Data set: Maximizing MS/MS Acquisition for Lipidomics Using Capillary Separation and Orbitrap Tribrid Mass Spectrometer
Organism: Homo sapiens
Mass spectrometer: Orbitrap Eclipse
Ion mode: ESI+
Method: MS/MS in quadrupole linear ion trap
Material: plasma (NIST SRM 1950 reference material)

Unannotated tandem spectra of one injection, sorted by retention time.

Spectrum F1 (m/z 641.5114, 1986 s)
DOMINANT: 606.640 / 342.294
MAJOR: 340.106 / 339.248 / 341.345
MINOR: 585.435 / 623.724 / 95.022 / 264.174
TRACE: 368.297

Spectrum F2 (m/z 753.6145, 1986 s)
DOMINANT: 184.021
MINOR: 185.038 / 186.060
TRACE: 570.579

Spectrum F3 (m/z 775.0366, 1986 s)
DOMINANT: 315.306
MAJOR: 314.294
MINOR: 509.966 / 184.095 / 425.908 / 714.960 / 513.840 / 541.816 / 467.938 / 239.042

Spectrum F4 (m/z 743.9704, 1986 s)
DOMINANT: 620.947 / 538.921
MAJOR: 454.695 / 511.907 / 496.821 / 412.845 / 184.155 / 427.721
MINOR: 469.877 / 384.842

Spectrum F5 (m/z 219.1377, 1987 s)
DOMINANT: 100.107
MINOR: 155.996 / 174.016 / 111.087 / 112.007
TRACE: 155.145 / 101.093 / 54.920 / 84.079 / 83.000

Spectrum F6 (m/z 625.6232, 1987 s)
DOMINANT: 265.233
MAJOR: 625.619 / 264.242 / 607.652
MINOR: 267.285 / 284.222 / 239.173 / 283.320 / 236.144 / 589.653

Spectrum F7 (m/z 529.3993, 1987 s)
DOMINANT: 184.149 / 104.100
MINOR: 185.009 / 512.405 / 105.090 / 369.324
TRACE: 86.083

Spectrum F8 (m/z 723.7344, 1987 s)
DOMINANT: 264.298
MAJOR: 604.648 / 667.510 / 599.529 / 611.480
MINOR: 146.883 / 102.104 / 577.611 / 586.791 / 282.295

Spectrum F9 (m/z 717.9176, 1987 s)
DOMINANT: 184.025
MAJOR: 516.888 / 512.822 / 428.666 / 428.994 / 386.781 / 470.894 / 608.036 / 485.804 / 358.828

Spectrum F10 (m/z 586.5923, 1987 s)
DOMINANT: 264.257 / 265.234
MINOR: 236.229 / 237.225

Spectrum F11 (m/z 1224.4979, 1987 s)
DOMINANT: 264.314 / 384.836 / 556.544 / 621.034 / 356.740
MAJOR: 483.748 / 282.159 / 641.201 / 586.554 / 618.057

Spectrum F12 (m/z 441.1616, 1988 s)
DOMINANT: 99.027
MAJOR: 352.024
MINOR: 381.357 / 159.062
TRACE: 370.961 / 95.053 / 109.096 / 180.943 / 357.175 / 315.153

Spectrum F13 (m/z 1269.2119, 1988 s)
DOMINANT: 645.680 / 646.610
MAJOR: 647.583 / 644.699
TRACE: 645.223

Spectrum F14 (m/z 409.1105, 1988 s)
DOMINANT: 270.994 / 228.907
MAJOR: 229.211 / 97.001 / 352.429 / 57.015
MINOR: 120.970 / 71.065 / 101.109 / 111.115

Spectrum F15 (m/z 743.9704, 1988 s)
DOMINANT: 184.076
MINOR: 539.898 / 512.789
TRACE: 621.969 / 603.563 / 621.573 / 497.757 / 413.953 / 455.944 / 470.671

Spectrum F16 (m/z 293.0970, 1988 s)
DOMINANT: 123.052
MAJOR: 101.057
MINOR: 149.113 / 197.013 / 58.982
TRACE: 237.226 / 57.015 / 109.032 / 81.107 / 163.137

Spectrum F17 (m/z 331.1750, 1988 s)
DOMINANT: 99.039
MINOR: 107.959 / 228.962 / 271.167 / 71.031
TRACE: 91.042 / 313.157 / 84.999 / 148.971 / 83.024

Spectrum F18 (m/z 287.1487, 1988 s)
DOMINANT: 98.965
MAJOR: 69.059 / 111.130 / 269.033
MINOR: 199.141 / 160.991 / 135.147 / 54.926 / 148.981 / 173.085

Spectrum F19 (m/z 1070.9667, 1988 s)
DOMINANT: 449.356 / 644.671
MINOR: 184.020 / 748.177
TRACE: 645.062 / 655.663 / 656.671 / 465.289 / 591.575 / 722.569

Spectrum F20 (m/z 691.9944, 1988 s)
DOMINANT: 522.865 / 550.008 / 507.998
MAJOR: 466.776 / 631.799 / 550.401 / 481.753 / 424.801 / 632.128 / 465.741

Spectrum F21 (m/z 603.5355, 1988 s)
DOMINANT: 95.071 / 81.038 / 109.112
MAJOR: 83.079 / 66.987 / 97.111 / 123.071 / 265.107 / 69.022 / 121.126

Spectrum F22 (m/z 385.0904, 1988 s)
DOMINANT: 225.070
MAJOR: 356.788 / 239.083 / 221.077
MINOR: 299.075 / 227.085 / 149.041 / 295.093 / 72.979 / 91.093

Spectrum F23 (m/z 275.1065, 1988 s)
DOMINANT: 105.072
MAJOR: 197.113 / 122.999 / 257.197
MINOR: 109.088 / 165.079 / 149.029 / 201.147 / 111.041 / 173.069

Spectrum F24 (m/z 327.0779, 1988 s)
DOMINANT: 221.090 / 238.920
MAJOR: 225.066
MINOR: 227.114 / 234.080
TRACE: 72.973 / 90.972 / 111.068 / 229.045 / 56.930

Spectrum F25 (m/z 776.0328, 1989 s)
DOMINANT: 510.953
MAJOR: 542.917 / 716.018 / 468.830 / 426.826 / 578.932 / 384.861 / 606.031 / 514.916
MINOR: 483.874

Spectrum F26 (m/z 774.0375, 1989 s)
DOMINANT: 239.057 / 221.146 / 224.969
MAJOR: 184.100 / 299.013 / 222.169 / 295.099 / 240.045
MINOR: 296.133 / 166.990

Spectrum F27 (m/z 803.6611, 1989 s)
DOMINANT: 183.967
MINOR: 644.667 / 185.039
TRACE: 186.093

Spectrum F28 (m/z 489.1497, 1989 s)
DOMINANT: 105.045 / 411.076
MAJOR: 123.135 / 377.144 / 401.052 / 418.803 / 119.090
MINOR: 419.180 / 91.103 / 433.417

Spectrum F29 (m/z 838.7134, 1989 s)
DOMINANT: 184.095 / 655.718
MAJOR: 779.705
MINOR: 86.043 / 654.696
TRACE: 184.913 / 146.914 / 292.276 / 778.670 / 655.229

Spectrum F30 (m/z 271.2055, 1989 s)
DOMINANT: 229.036
MAJOR: 141.988 / 95.065 / 57.008 / 109.068 / 88.006
MINOR: 81.007 / 147.077 / 69.031 / 130.070

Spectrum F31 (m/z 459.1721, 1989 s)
DOMINANT: 383.398 / 239.048 / 224.924 / 240.024 / 300.060
MAJOR: 158.971 / 298.988 / 226.058 / 167.020 / 149.034

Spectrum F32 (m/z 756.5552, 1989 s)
DOMINANT: 184.030
MINOR: 185.079 / 186.083
TRACE: 570.564 / 264.147

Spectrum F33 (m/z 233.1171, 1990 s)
DOMINANT: 56.967
MAJOR: 176.976 / 215.148
MINOR: 159.059 / 145.132 / 191.080 / 55.004 / 58.955 / 121.020 / 149.046

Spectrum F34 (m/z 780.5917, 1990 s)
DOMINANT: 597.552 / 184.040
MAJOR: 721.552 / 146.910
MINOR: 575.587 / 86.080
TRACE: 656.622

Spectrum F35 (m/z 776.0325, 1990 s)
DOMINANT: 513.080 / 718.078
MAJOR: 544.838 / 555.070 / 485.867 / 607.899 / 428.846 / 580.889 / 386.696
MINOR: 358.944

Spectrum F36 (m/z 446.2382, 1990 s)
DOMINANT: 99.009 / 359.986
MINOR: 203.075 / 359.028 / 73.029 / 91.115 / 149.105 / 204.053 / 167.029 / 342.000

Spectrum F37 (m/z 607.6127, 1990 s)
DOMINANT: 495.294 / 265.260
MAJOR: 266.291 / 607.609 / 264.251 / 551.422 / 439.282
MINOR: 589.627 / 283.296 / 267.233

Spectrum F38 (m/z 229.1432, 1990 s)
DOMINANT: 100.085
MINOR: 69.042 / 114.145
TRACE: 108.042 / 55.002 / 115.047 / 88.064 / 151.014 / 83.062 / 95.081

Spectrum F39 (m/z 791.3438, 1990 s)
DOMINANT: 184.063
MINOR: 315.310 / 314.271
TRACE: 775.365 / 733.418 / 264.207

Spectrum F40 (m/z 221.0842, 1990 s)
DOMINANT: 149.004
MINOR: 91.014 / 93.010 / 73.105
TRACE: 56.911 / 177.085 / 95.027 / 121.027 / 92.057 / 107.104

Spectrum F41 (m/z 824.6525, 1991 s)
DOMINANT: 184.028
MINOR: 641.593 / 765.603 / 824.655
TRACE: 640.687

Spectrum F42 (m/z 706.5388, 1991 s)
DOMINANT: 184.056
MINOR: 185.046
TRACE: 333.161

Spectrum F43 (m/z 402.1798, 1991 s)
DOMINANT: 99.014 / 226.059
MAJOR: 296.107 / 225.075 / 240.072 / 100.015 / 222.054 / 221.133 / 239.050
MINOR: 300.015

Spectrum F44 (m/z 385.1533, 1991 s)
DOMINANT: 227.132
MAJOR: 224.949 / 358.754 / 225.999
MINOR: 223.152 / 239.055 / 241.095 / 72.995 / 148.929 / 166.932

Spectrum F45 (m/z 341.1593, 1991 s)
DOMINANT: 98.927
MAJOR: 72.994 / 90.988
MINOR: 325.037 / 56.937 / 54.978 / 71.041 / 85.030
TRACE: 97.061 / 69.081

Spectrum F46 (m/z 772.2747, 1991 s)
DOMINANT: 315.339
MAJOR: 592.612 / 184.114
MINOR: 146.938 / 716.568 / 570.628 / 634.695 / 714.950 / 509.906
TRACE: 467.751

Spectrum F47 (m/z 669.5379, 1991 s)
DOMINANT: 557.524
MAJOR: 613.494
MINOR: 501.476

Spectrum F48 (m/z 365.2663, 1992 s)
DOMINANT: 365.270
MINOR: 83.045 / 56.999
TRACE: 347.155 / 111.050 / 137.104 / 97.009 / 196.890 / 95.084 / 120.983

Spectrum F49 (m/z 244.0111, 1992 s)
DOMINANT: 54.968
MINOR: 159.913 / 73.013 / 215.997 / 226.181 / 113.999
TRACE: 112.083 / 198.078 / 57.017 / 188.073

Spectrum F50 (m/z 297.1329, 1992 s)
DOMINANT: 227.044
MAJOR: 225.067
MINOR: 73.012 / 91.002 / 57.036 / 54.943 / 97.067 / 229.009 / 81.092 / 226.061

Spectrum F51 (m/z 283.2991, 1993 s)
DOMINANT: 141.981
MINOR: 54.931
TRACE: 56.984

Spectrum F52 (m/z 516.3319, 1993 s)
DOMINANT: 119.097 / 355.267
MINOR: 327.342 / 135.055 / 327.010 / 73.892 / 127.153 / 404.142
TRACE: 236.022 / 442.282

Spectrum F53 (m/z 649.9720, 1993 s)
DOMINANT: 262.277 / 263.206
MAJOR: 264.217
MINOR: 631.684 / 265.239 / 280.264 / 250.265 / 281.306
TRACE: 613.666 / 251.227

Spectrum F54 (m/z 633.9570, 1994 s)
DOMINANT: 264.233
MAJOR: 265.232 / 263.205 / 615.902 / 551.927 / 615.546
MINOR: 425.798 / 524.919 / 262.225 / 383.696

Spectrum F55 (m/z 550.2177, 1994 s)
DOMINANT: 384.682
MAJOR: 426.838 / 468.825
MINOR: 357.038 / 510.848 / 241.077 / 239.120 / 240.045 / 497.286
TRACE: 441.204

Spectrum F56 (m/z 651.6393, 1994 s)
DOMINANT: 264.299 / 263.306
MAJOR: 633.671 / 262.175
MINOR: 552.005 / 509.955 / 282.190 / 467.858 / 615.669 / 524.909

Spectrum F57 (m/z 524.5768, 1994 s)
DOMINANT: 184.023
MAJOR: 104.092
MINOR: 398.780 / 506.345
TRACE: 440.834 / 86.010

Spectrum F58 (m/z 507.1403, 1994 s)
DOMINANT: 123.049
MAJOR: 381.817
MINOR: 412.171 / 423.825 / 104.021 / 123.934 / 423.441
TRACE: 294.094 / 490.236 / 388.713

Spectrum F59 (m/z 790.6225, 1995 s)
DOMINANT: 184.076
MINOR: 185.046 / 186.050
TRACE: 86.105 / 731.479

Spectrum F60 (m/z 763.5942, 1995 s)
DOMINANT: 184.136
MINOR: 185.097 / 186.091

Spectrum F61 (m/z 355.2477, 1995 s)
DOMINANT: 285.011 / 72.978
MAJOR: 91.079
MINOR: 57.043 / 268.932 / 249.092 / 267.107
TRACE: 165.055 / 277.166 / 122.999

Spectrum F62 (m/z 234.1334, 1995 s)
DOMINANT: 217.125 / 173.083 / 155.045
MAJOR: 111.043
MINOR: 100.996 / 199.057 / 54.925
TRACE: 216.257 / 129.121 / 57.058

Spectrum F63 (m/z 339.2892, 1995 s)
DOMINANT: 97.093 / 69.049 / 56.994
MAJOR: 95.089 / 71.089 / 111.083 / 121.134 / 322.383 / 109.071 / 85.053

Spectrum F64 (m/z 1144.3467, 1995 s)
DOMINANT: 359.022 / 355.036
MAJOR: 299.145
MINOR: 285.140 / 429.103 / 284.812 / 340.909 / 370.981
TRACE: 166.898 / 224.811

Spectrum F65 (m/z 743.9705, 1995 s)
DOMINANT: 184.039
MAJOR: 619.877 / 537.907
MINOR: 495.793 / 510.822 / 453.841
TRACE: 469.184 / 482.899 / 398.734 / 125.071

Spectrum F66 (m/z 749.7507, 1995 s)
DOMINANT: 262.303 / 183.976
MAJOR: 625.545 / 146.911 / 264.267
MINOR: 630.649 / 280.317 / 603.607 / 612.643 / 185.102

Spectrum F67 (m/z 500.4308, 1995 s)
DOMINANT: 73.992
MINOR: 203.140
TRACE: 444.235 / 102.105 / 58.921 / 185.041

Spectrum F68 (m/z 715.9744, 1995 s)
DOMINANT: 510.942 / 426.792 / 468.861
MAJOR: 606.042 / 542.956 / 579.023 / 483.865 / 384.953
MINOR: 356.818 / 441.802

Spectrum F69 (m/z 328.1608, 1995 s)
DOMINANT: 239.112 / 221.089
MAJOR: 225.027
MINOR: 98.999
TRACE: 226.901 / 56.934 / 91.017 / 233.240 / 167.198 / 310.194

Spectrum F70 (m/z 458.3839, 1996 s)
DOMINANT: 127.165
MAJOR: 308.325 / 203.147
MINOR: 180.995 / 70.939 / 315.129 / 73.966 / 56.962 / 132.975 / 122.991

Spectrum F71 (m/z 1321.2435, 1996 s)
DOMINANT: 671.717
MAJOR: 672.670 / 670.603 / 673.673
TRACE: 672.113

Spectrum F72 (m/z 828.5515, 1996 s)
DOMINANT: 184.050
MAJOR: 645.540
MINOR: 769.502
TRACE: 185.002 / 146.889

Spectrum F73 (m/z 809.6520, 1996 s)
DOMINANT: 184.050
MINOR: 626.637 / 750.649 / 185.015 / 809.660
TRACE: 86.078 / 146.934

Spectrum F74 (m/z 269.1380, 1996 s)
DOMINANT: 99.030
MAJOR: 100.024 / 54.977
MINOR: 57.002 / 70.906 / 81.061
TRACE: 55.983 / 111.978 / 109.029 / 94.948

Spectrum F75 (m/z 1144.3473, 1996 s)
DOMINANT: 355.106 / 359.087 / 285.016
MAJOR: 356.010 / 359.821 / 298.996 / 357.119 / 356.408 / 301.024
MINOR: 224.925

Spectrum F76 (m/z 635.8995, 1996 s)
DOMINANT: 265.275 / 512.005 / 469.840 / 264.282 / 553.998
MAJOR: 399.719 / 427.685 / 510.898
MINOR: 252.257 / 441.853

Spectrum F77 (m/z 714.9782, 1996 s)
DOMINANT: 425.916 / 510.005
MAJOR: 467.882 / 513.835 / 383.739 / 604.947 / 577.888 / 355.732 / 440.830
MINOR: 482.795

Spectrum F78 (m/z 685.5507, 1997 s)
DOMINANT: 570.607
MINOR: 667.831 / 282.284
TRACE: 649.834 / 184.090 / 430.167 / 667.468 / 355.040 / 356.058 / 573.287

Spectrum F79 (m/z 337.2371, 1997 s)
DOMINANT: 277.209 / 221.136 / 56.928
MAJOR: 249.111 / 95.020 / 81.016 / 123.128 / 83.100 / 109.103 / 69.014

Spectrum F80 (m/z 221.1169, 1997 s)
DOMINANT: 90.971 / 73.046
MAJOR: 74.023 / 92.063
MINOR: 180.223 / 162.030
TRACE: 207.926 / 138.006 / 96.088 / 86.993

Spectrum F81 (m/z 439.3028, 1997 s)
DOMINANT: 383.157 / 327.127
TRACE: 379.325 / 56.963

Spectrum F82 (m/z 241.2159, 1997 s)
DOMINANT: 69.097 / 56.965 / 223.060 / 83.010
MAJOR: 185.086 / 93.056 / 80.910 / 54.942 / 70.919 / 156.981

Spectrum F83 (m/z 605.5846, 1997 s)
DOMINANT: 265.257 / 264.288
MAJOR: 346.347 / 570.568 / 299.216
MINOR: 236.272 / 283.292 / 237.277
TRACE: 282.167 / 109.072

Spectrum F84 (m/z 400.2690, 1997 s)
DOMINANT: 249.161 / 277.096
MAJOR: 267.116 / 57.063 / 295.173 / 88.103 / 221.056
MINOR: 101.097 / 198.858 / 147.056

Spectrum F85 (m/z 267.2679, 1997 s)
DOMINANT: 56.946
MINOR: 123.076 / 165.108 / 109.062 / 97.025 / 249.262 / 95.105 / 99.033 / 69.028 / 121.159

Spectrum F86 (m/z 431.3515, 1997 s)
DOMINANT: 166.960
MAJOR: 361.040 / 164.967 / 166.066
MINOR: 207.085 / 72.977 / 193.218 / 151.065 / 91.061 / 343.085

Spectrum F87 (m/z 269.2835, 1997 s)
DOMINANT: 99.078
MAJOR: 54.899
TRACE: 83.086 / 56.946 / 81.015 / 69.023 / 95.010 / 213.101 / 85.091 / 125.015

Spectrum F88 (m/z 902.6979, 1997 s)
DOMINANT: 843.645 / 184.071
MAJOR: 719.668
MINOR: 85.998 / 146.941 / 697.618 / 834.845
TRACE: 603.495 / 834.480 / 624.146

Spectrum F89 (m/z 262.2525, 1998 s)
DOMINANT: 99.025 / 81.964
MAJOR: 159.853
MINOR: 57.029 / 220.240 / 96.096 / 85.088 / 206.204 / 169.046 / 244.082

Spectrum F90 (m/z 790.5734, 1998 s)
DOMINANT: 184.068
MINOR: 185.049 / 186.056
TRACE: 86.056

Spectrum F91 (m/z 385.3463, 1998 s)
DOMINANT: 225.021
MAJOR: 238.992 / 221.073
MINOR: 99.061 / 299.086 / 149.011 / 167.062 / 226.997 / 295.160 / 91.067

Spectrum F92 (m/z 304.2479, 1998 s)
DOMINANT: 111.087
MAJOR: 68.979
MINOR: 99.078
TRACE: 88.015 / 112.927 / 81.068 / 143.077 / 70.969 / 199.176 / 214.924

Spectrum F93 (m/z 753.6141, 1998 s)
DOMINANT: 184.122
MINOR: 185.034 / 186.109
TRACE: 570.608

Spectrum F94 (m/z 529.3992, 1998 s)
DOMINANT: 184.054 / 104.111
MINOR: 511.545
TRACE: 102.142 / 511.162 / 86.039

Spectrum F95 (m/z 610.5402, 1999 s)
DOMINANT: 575.456 / 355.234 / 337.328
MAJOR: 313.163 / 339.220 / 592.497
MINOR: 311.284 / 592.928 / 299.005 / 221.072

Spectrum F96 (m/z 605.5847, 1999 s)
DOMINANT: 265.240 / 571.486 / 300.215 / 266.275 / 347.277
MAJOR: 346.228 / 299.293 / 588.749
MINOR: 588.441 / 237.206

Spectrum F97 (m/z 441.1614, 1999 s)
DOMINANT: 99.084
MAJOR: 352.159
MINOR: 356.751 / 381.346 / 159.097
TRACE: 56.933 / 108.987 / 315.077 / 111.068 / 83.064

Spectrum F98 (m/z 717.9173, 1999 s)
DOMINANT: 183.973
MAJOR: 428.787 / 512.853 / 580.943 / 607.993
MINOR: 386.653 / 524.013 / 471.024 / 401.656 / 443.784

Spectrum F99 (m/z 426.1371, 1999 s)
DOMINANT: 355.911
MAJOR: 229.001 / 383.958
MINOR: 101.091 / 71.063 / 271.203 / 184.123 / 349.201 / 370.030
TRACE: 270.863

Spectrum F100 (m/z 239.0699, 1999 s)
DOMINANT: 221.101
MAJOR: 91.089 / 72.976 / 56.977 / 105.076 / 89.095
MINOR: 123.072 / 95.058 / 70.918 / 133.150
